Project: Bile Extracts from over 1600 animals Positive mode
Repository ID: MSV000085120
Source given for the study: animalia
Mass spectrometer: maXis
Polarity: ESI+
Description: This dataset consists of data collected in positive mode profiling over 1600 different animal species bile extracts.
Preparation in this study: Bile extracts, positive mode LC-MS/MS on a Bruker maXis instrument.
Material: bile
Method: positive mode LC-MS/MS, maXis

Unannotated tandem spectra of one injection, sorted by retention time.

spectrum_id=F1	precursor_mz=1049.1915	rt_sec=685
peak_mz,Int.
240.1033,4.8
301.0522,4.5
355.0731,5.3
357.0436,4.4
372.0957,4.7
429.0968,5.3
493.0607,4.9
1046.2783,5.1
1046.8949,5.1
1047.1884,94.5
1049.1949,100.0

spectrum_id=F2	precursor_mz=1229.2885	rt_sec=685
peak_mz,Int.
469.1024,8.0
541.1157,11.1
543.1164,10.4
545.0722,6.7
619.1534,8.6
620.1537,6.5
1156.2885,10.2
1157.2820,15.9
1158.2852,16.4
1225.2477,11.7
1226.2672,7.4
1227.0375,9.6
1227.3010,73.6
1229.2972,100.0

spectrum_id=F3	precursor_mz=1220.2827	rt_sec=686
peak_mz,Int.
467.1068,27.9
541.1226,100.0
542.1231,53.2
543.1216,34.1
615.1431,34.1
616.1451,24.2
617.1415,16.1
655.1367,33.7
656.1338,17.7
657.1414,14.9
1151.2911,43.2
1152.2958,49.1
1153.2964,44.4
1154.2910,33.5

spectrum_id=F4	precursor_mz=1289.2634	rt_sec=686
peak_mz,Int.
541.1248,12.4
615.1443,6.0
655.1379,9.9
656.1296,5.8
1151.2919,81.8
1152.2932,100.0
1153.1416,8.8
1153.2963,88.9
1154.1606,8.4
1154.2928,63.9
1155.2832,37.4
1156.2963,22.8
1287.2642,40.1
1289.2543,58.0

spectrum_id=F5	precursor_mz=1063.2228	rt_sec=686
peak_mz,Int.
167.0047,5.0
167.0509,10.1
225.0483,8.4
239.0844,6.1
240.0771,5.1
355.0656,4.9
418.9914,5.2
460.8482,4.7
711.1177,5.2
1059.2527,6.1
1060.8577,9.2
1061.1981,10.8
1061.2604,12.9
1063.2153,100.0

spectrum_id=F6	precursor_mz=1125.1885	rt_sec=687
peak_mz,Int.
237.0794,13.8
239.0914,7.6
299.0683,11.9
415.0493,6.1
987.2183,9.5
988.1807,5.9
990.2284,9.7
1121.2183,8.1
1122.1998,14.7
1122.7704,6.4
1122.8938,6.0
1122.9862,7.6
1123.1843,84.2
1125.1843,100.0

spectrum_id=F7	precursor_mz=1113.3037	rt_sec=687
peak_mz,Int.
167.0527,63.6
225.0417,65.7
239.0929,99.5
240.0979,31.8
241.0926,22.8
299.0638,88.9
301.0674,18.8
355.0717,100.0
356.0729,33.1
357.0654,30.2
359.0272,66.6
415.0318,25.0
429.0857,43.3
430.0830,18.7

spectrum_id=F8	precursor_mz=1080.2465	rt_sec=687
peak_mz,Int.
167.0535,1.4
225.0338,2.6
239.0909,3.5
360.9778,1.4
474.9997,1.3
989.1956,1.4
990.2092,1.4
1076.2765,1.4
1076.8733,1.4
1077.2527,21.6
1077.9883,1.3
1078.1018,4.3
1078.2644,28.2
1080.2487,100.0

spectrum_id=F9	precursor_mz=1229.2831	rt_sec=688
peak_mz,Int.
239.0929,3.7
544.1185,2.8
546.1170,2.9
1156.2832,3.3
1157.2312,3.5
1225.2964,3.1
1227.0085,2.8
1227.1013,6.6
1227.2830,90.0
1229.2820,100.0

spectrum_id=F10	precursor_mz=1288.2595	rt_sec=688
peak_mz,Int.
541.1210,14.1
542.1106,6.9
615.1247,6.6
655.1281,9.8
656.1287,7.3
1151.2848,96.3
1152.0951,9.5
1152.2871,100.0
1153.2728,84.1
1154.1711,12.1
1154.2861,78.2
1155.2886,38.0
1156.2760,13.8
1288.2548,76.4

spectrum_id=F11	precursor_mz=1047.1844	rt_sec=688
peak_mz,Int.
167.0539,7.4
223.0412,5.1
223.0621,9.3
225.0412,9.4
239.0924,16.0
299.0507,6.1
300.0553,5.4
344.9660,5.8
356.0807,5.4
361.0258,5.1
373.1016,5.5
374.0793,6.9
1044.2205,5.0
1047.1854,100.0

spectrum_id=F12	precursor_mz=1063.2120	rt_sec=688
peak_mz,Int.
167.0502,5.2
223.0478,4.7
225.0346,5.1
239.0712,5.3
241.0889,4.8
281.0468,4.6
299.0730,4.5
356.0625,6.0
373.0781,4.7
669.9373,5.1
758.0419,5.7
928.2593,4.8
1061.2037,20.4
1063.2223,100.0

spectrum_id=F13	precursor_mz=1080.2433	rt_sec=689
peak_mz,Int.
167.0543,1.8
225.0395,1.2
226.0455,1.0
239.0906,1.7
240.0875,1.1
299.0560,1.3
359.0251,1.9
989.2003,1.3
990.2007,1.8
1076.9816,1.0
1077.2578,18.3
1078.0050,1.0
1078.2616,22.9
1080.2434,100.0

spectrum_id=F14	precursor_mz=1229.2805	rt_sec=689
peak_mz,Int.
1227.2766,95.6
1229.2827,100.0

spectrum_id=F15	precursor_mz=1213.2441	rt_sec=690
peak_mz,Int.
240.0864,2.4
355.0526,4.2
360.0283,2.4
373.0948,3.2
431.0846,2.5
541.0651,3.5
541.1193,4.8
615.0896,2.6
615.1410,2.4
655.1296,3.4
1151.2881,7.7
1210.9143,2.6
1211.2507,75.6
1213.2446,100.0

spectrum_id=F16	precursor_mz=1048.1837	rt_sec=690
peak_mz,Int.
167.0535,7.0
225.0378,5.9
226.9439,3.1
239.0943,3.5
299.0463,3.4
301.0484,4.0
355.0796,3.2
356.0634,4.6
357.0646,6.4
361.0245,3.8
374.1000,3.3
420.9915,3.5
536.9490,4.2
1048.1766,100.0

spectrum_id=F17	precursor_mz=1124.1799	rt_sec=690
peak_mz,Int.
167.0469,8.2
239.0944,11.5
240.1063,4.5
299.0622,4.6
359.0356,5.8
987.1661,3.5
988.2192,6.2
989.2139,5.5
990.2165,3.6
1121.2026,7.7
1121.3082,4.3
1122.1598,5.8
1122.1857,8.2
1124.1831,100.0

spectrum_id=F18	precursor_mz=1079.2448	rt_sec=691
peak_mz,Int.
167.0520,2.8
225.0302,1.3
239.0878,3.8
240.0928,1.4
356.0704,1.2
358.0639,1.2
684.0108,1.8
773.0620,1.1
989.1923,1.3
990.1803,1.6
1076.2769,1.5
1077.0632,1.7
1077.2521,35.8
1079.2416,100.0

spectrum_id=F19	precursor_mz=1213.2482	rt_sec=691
peak_mz,Int.
239.0901,2.3
355.0628,2.2
356.0724,2.4
371.1023,3.0
541.1163,4.5
1151.2676,4.0
1210.9659,2.6
1211.2568,67.4
1213.2439,100.0

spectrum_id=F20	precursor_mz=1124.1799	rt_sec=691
peak_mz,Int.
225.0408,3.9
226.9469,3.0
239.0452,2.8
239.0982,4.3
240.0993,5.5
299.0625,3.8
355.0631,4.5
429.0841,3.7
989.2476,3.9
1121.1914,4.8
1121.2365,5.1
1122.1680,8.0
1122.2445,5.3
1124.1820,100.0

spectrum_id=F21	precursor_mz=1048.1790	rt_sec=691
peak_mz,Int.
135.0191,5.3
167.0497,13.3
223.0664,5.5
225.0555,7.4
226.9491,13.8
281.0465,5.7
297.0780,5.3
299.0525,6.2
355.0385,5.6
355.0777,6.4
356.0740,7.3
357.0451,6.2
489.0441,7.6
1048.1851,100.0

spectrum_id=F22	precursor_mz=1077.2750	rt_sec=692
peak_mz,Int.
167.0532,4.9
225.0441,3.9
239.0948,17.8
240.0946,3.8
355.0711,7.5
357.0557,2.6
357.0790,2.9
371.1004,4.0
418.9905,3.0
478.9611,2.5
549.0231,3.1
669.9523,3.9
1075.2102,3.1
1077.2648,100.0

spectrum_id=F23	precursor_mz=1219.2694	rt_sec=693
peak_mz,Int.
467.0997,37.4
541.1191,89.7
542.1213,55.6
543.1180,33.5
615.1358,34.0
655.1315,41.4
1151.2987,54.4
1152.2759,49.4
1153.2847,39.5
1154.3015,40.7
1214.2520,58.4
1215.2291,100.0
1216.2449,81.1
1217.2391,73.9

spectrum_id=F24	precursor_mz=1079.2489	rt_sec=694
peak_mz,Int.
167.0294,1.9
225.0356,1.9
239.0921,5.2
240.0825,2.3
1076.8517,2.1
1076.9788,2.5
1077.0297,3.0
1077.2633,59.5
1079.2517,100.0

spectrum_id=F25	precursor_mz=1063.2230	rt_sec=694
peak_mz,Int.
167.0549,3.5
223.0607,3.6
225.0451,2.7
239.0880,5.3
241.0875,2.1
299.0619,4.0
300.0650,2.9
355.0739,5.8
356.0668,2.9
358.0620,2.7
371.1021,2.3
534.9667,2.5
1061.2380,29.1
1063.2133,100.0

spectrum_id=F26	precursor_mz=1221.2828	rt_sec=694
peak_mz,Int.
467.1017,28.6
541.1185,100.0
542.1220,50.9
543.1256,32.8
615.1498,42.6
655.1169,22.7
655.1393,23.1
1151.2444,23.4
1151.2969,43.5
1152.2881,55.3
1153.2852,50.7
1154.2898,23.4
1217.2435,34.9
1218.2451,47.7

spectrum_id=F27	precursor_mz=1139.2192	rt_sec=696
peak_mz,Int.
239.0966,1.5
1135.2725,1.1
1136.2821,1.6
1136.9943,1.4
1137.2371,37.8
1139.2183,100.0

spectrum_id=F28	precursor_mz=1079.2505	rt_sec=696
peak_mz,Int.
167.0516,3.0
169.0539,1.5
221.0812,1.3
225.0407,2.2
239.0912,4.2
240.0924,1.4
299.0577,1.5
355.0595,1.6
356.0735,1.8
371.0944,1.6
418.9825,1.5
1077.0787,4.2
1077.2623,41.5
1079.2474,100.0

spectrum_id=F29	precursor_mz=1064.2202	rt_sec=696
peak_mz,Int.
167.0540,1.8
225.0399,3.2
239.0962,6.1
299.0590,3.2
300.0435,1.7
355.0648,2.5
357.0727,1.8
358.0732,2.8
359.0072,2.0
373.0999,2.4
476.9896,1.9
1061.2377,17.4
1062.2380,21.2
1064.2213,100.0

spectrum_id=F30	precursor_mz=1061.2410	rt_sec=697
peak_mz,Int.
167.0536,84.6
225.0360,36.0
239.0966,100.0
299.0381,43.5
299.0654,56.8
300.0620,35.1
355.0723,78.3
356.0672,59.9
357.0661,39.2
371.0929,38.6
372.0966,38.4
373.0938,62.3
429.0930,38.2
668.9540,37.2

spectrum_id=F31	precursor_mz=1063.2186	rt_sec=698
peak_mz,Int.
167.0533,4.1
225.0406,2.1
239.0906,6.9
240.0934,2.0
299.0599,2.5
301.0558,1.8
355.0738,2.4
357.0674,1.8
415.0346,1.9
476.9994,1.5
670.9539,2.5
758.0193,1.8
1061.2239,15.9
1063.2148,100.0

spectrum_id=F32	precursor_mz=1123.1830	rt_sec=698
peak_mz,Int.
226.9513,6.7
239.0629,5.7
239.0833,10.7
241.1020,7.2
299.0594,7.5
356.0722,5.7
415.0385,5.6
908.0455,6.9
987.2443,7.2
988.2390,6.3
989.2160,19.9
1121.0955,7.6
1121.2137,13.5
1123.1777,100.0

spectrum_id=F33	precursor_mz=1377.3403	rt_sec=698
peak_mz,Int.
132.0968,9.1
224.0533,7.3
355.0552,8.9
358.0622,8.6
371.0968,20.9
374.1014,10.4
467.0821,7.4
541.0908,8.0
541.1188,10.2
543.1116,14.1
615.1347,9.1
1373.3729,8.9
1375.3308,73.5
1377.3198,100.0

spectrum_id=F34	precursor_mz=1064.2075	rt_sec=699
peak_mz,Int.
167.0496,4.2
239.0930,3.1
240.0724,2.2
299.0549,1.5
355.0632,2.8
419.0038,1.2
671.9520,1.7
686.9510,1.3
1061.2269,10.8
1061.3187,1.6
1062.0551,1.3
1062.1250,4.2
1062.2291,9.7
1064.2101,100.0

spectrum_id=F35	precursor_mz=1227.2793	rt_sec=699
peak_mz,Int.
114.0673,3.2
135.0174,3.4
239.0800,9.8
355.0683,8.9
358.0582,3.4
371.0951,5.6
431.0900,3.5
446.1226,4.4
447.0892,3.2
543.1191,6.9
544.1281,4.0
657.1171,3.3
1225.2900,3.8
1227.2842,100.0

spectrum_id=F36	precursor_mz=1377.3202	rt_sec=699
peak_mz,Int.
355.0526,8.2
356.0736,7.9
361.0284,6.6
371.1049,9.8
373.0926,9.8
374.0980,6.3
445.1139,9.4
541.1085,9.8
543.1284,8.7
1373.2931,6.6
1374.3361,10.0
1374.3898,8.6
1375.3240,85.1
1377.3149,100.0

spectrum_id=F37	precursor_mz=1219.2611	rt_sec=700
peak_mz,Int.
285.0349,15.3
541.1205,38.5
542.1216,29.9
543.1243,18.3
616.1272,15.4
655.1272,22.9
1151.2793,34.2
1152.2817,23.6
1153.2719,25.3
1154.2805,18.8
1214.2545,67.6
1215.2234,100.0
1216.2314,96.3
1217.2341,66.1

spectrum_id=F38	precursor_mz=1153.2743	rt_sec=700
peak_mz,Int.
167.0480,3.3
239.0940,3.6
285.0239,6.9
355.0732,8.1
356.0636,8.5
357.0700,3.8
358.0755,3.3
361.0231,3.9
431.0899,4.9
639.1107,8.0
995.1328,4.1
996.1226,7.8
1151.2820,61.9
1153.2792,100.0

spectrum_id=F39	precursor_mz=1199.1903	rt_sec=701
peak_mz,Int.
241.0694,3.7
299.0546,3.7
355.0728,3.7
373.0911,3.9
895.0482,3.1
1063.2170,5.0
1064.2271,4.5
1065.1245,3.9
1065.2192,3.2
1196.3073,5.9
1196.9404,3.0
1197.1875,44.0
1199.1951,100.0

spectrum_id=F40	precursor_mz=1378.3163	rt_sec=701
peak_mz,Int.
299.0761,9.4
355.0653,12.5
467.0949,7.0
541.1257,13.5
543.1057,7.5
618.1148,9.8
655.1208,9.1
1374.3228,11.1
1375.1809,8.1
1375.3203,54.5
1376.0728,9.8
1376.1782,32.9
1376.3270,84.9
1378.3259,100.0

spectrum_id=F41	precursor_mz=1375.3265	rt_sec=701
peak_mz,Int.
299.0591,13.8
355.0574,12.2
355.0804,17.6
357.0645,12.3
359.0435,14.7
371.1006,17.6
372.1019,15.5
373.1058,12.3
429.0824,13.9
445.1248,11.5
541.0920,18.5
656.1292,19.4
1373.3561,16.1
1375.3365,100.0

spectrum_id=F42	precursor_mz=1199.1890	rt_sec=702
peak_mz,Int.
147.0619,3.9
239.0899,5.5
1062.2229,7.7
1063.2094,6.6
1064.1774,8.0
1065.0770,3.9
1065.2054,5.8
1196.2852,3.9
1197.2058,81.4
1199.1968,100.0

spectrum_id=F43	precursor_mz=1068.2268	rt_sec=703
peak_mz,Int.
167.0513,5.4
1063.2137,17.6
1063.9109,3.1
1064.2206,78.5
1064.9655,3.4
1065.2102,100.0
1065.9520,3.1
1066.0482,8.9
1066.2123,72.5
1068.2125,16.3

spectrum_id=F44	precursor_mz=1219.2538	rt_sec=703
peak_mz,Int.
541.0707,13.0
541.1223,31.7
542.1217,21.8
543.1186,10.4
615.1452,15.7
655.1318,16.0
1151.3068,13.2
1152.2961,21.1
1153.2878,18.0
1214.2507,62.6
1215.0352,9.6
1215.2423,100.0
1216.2417,88.4
1217.2500,50.9

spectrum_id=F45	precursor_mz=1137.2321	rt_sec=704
peak_mz,Int.
135.0136,7.7
239.0870,10.4
240.0926,6.1
285.0411,5.6
355.0695,8.2
641.1074,8.0
642.0712,5.1
758.0156,5.1
998.1431,7.0
1067.1986,6.5
1134.2550,5.6
1135.2141,7.8
1135.2756,12.2
1137.2292,100.0

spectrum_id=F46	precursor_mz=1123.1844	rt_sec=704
peak_mz,Int.
167.0515,7.3
225.0452,4.8
239.0882,4.8
241.0886,10.2
299.0659,5.5
300.0573,4.5
360.0166,4.1
987.2122,3.6
988.2076,3.6
989.2256,3.6
1120.2524,3.8
1121.0630,4.2
1121.2113,15.8
1123.1863,100.0

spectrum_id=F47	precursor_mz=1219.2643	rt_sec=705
peak_mz,Int.
355.0699,17.9
467.0789,14.3
541.1072,44.9
542.1150,17.0
615.1426,19.0
655.1276,12.9
1151.2805,16.8
1152.2786,21.1
1153.3026,18.3
1214.1365,15.9
1214.2355,56.8
1215.2457,100.0
1216.2401,93.1
1217.2365,61.7

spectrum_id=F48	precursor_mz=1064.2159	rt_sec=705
peak_mz,Int.
225.0342,4.1
239.0930,4.7
240.0847,2.2
241.0837,3.5
313.1136,2.0
359.0228,2.3
699.0639,2.3
847.0869,2.4
973.1653,2.2
1061.2466,9.2
1062.1311,2.5
1062.1873,7.0
1062.2446,5.5
1064.2195,100.0

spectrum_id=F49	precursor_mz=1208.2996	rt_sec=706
peak_mz,Int.
167.0485,25.3
225.0340,19.0
239.0939,31.0
240.1012,17.8
299.0583,37.8
355.0686,100.0
356.0654,40.3
359.0278,30.4
371.0943,72.2
373.0935,20.7
429.0872,49.6
445.1150,20.1
489.0518,20.0
563.0756,29.4

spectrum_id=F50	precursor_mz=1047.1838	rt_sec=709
peak_mz,Int.
167.0455,5.2
223.0624,8.1
226.9494,4.2
239.1021,13.2
285.0001,7.1
299.0619,9.5
301.0443,4.8
355.0654,8.6
356.0540,6.3
356.0789,6.3
357.0652,5.0
359.0298,5.2
361.0141,4.2
1047.1771,100.0

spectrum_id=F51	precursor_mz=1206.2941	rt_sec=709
peak_mz,Int.
167.0506,19.9
223.0624,25.0
239.0939,62.0
299.0575,53.4
355.0659,100.0
356.0699,19.1
357.0686,20.6
359.0252,38.0
371.1004,48.6
373.0858,25.3
415.0358,18.9
445.1178,23.7
490.0547,19.2
1203.1926,22.9

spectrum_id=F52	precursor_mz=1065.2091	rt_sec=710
peak_mz,Int.
167.0487,3.0
239.0907,3.5
1061.2323,5.8
1062.2164,5.4
1062.9402,3.0
1063.2091,97.4
1065.2073,100.0

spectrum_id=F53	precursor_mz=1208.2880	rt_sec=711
peak_mz,Int.
167.0509,27.4
239.0901,56.7
295.1017,18.8
299.0565,55.3
355.0647,100.0
356.0694,39.4
357.0622,22.1
359.0286,22.9
360.0220,21.1
371.0992,58.0
372.0994,25.8
373.0853,21.5
429.0828,40.9
489.0488,20.2

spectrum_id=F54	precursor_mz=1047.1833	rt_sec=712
peak_mz,Int.
167.0501,8.8
169.0480,7.4
225.0442,11.1
239.0956,17.0
299.0769,15.3
300.0520,8.5
301.0600,15.6
355.0730,15.4
356.0662,6.7
358.0458,7.3
359.0137,6.3
537.9673,7.2
760.0536,6.7
1047.1775,100.0

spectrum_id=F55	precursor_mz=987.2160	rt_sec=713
peak_mz,Int.
167.0522,14.8
223.0555,7.7
239.0913,7.5
299.0474,8.3
301.0495,9.1
355.0678,19.4
356.0703,7.6
359.0285,6.7
374.0952,6.1
375.0795,6.9
429.0934,9.8
430.0949,8.0
470.1302,6.6
987.2153,100.0

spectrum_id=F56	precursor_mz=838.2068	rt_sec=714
peak_mz,Int.
167.0602,10.2
225.0462,8.0
239.0954,13.9
240.0914,7.5
299.0631,14.3
300.0664,7.6
301.0634,15.2
355.0725,16.1
356.0709,14.8
357.0671,16.4
358.0622,9.1
359.0371,9.5
415.0371,7.1
838.2070,100.0

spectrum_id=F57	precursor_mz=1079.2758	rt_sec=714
peak_mz,Int.
134.9686,3.0
165.0714,3.2
299.0532,5.7
342.9919,3.1
355.0527,4.0
1076.8969,3.1
1077.2699,99.7
1079.2716,100.0

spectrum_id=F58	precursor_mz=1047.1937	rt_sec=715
peak_mz,Int.
167.0558,4.5
223.0651,3.9
225.0372,8.4
226.9409,4.1
226.9770,5.0
239.0854,7.3
299.0609,4.9
301.0673,3.9
371.1341,5.8
372.1038,3.7
510.0577,3.8
566.0585,3.8
1045.2037,10.5
1047.1987,100.0

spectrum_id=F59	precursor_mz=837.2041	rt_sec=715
peak_mz,Int.
167.0515,7.7
225.0435,9.4
239.0960,25.0
240.0947,10.3
285.0128,5.7
299.0614,19.8
300.0619,10.6
301.0626,8.3
355.0685,28.1
356.0719,21.7
357.0719,17.6
358.0702,7.7
359.0298,8.5
837.2038,100.0

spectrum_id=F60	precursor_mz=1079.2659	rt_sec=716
peak_mz,Int.
225.0415,3.0
226.9534,3.1
239.0748,3.9
240.1005,4.3
359.0283,3.0
373.0834,4.7
1077.0472,5.1
1077.1254,9.4
1077.2698,94.4
1079.2596,100.0
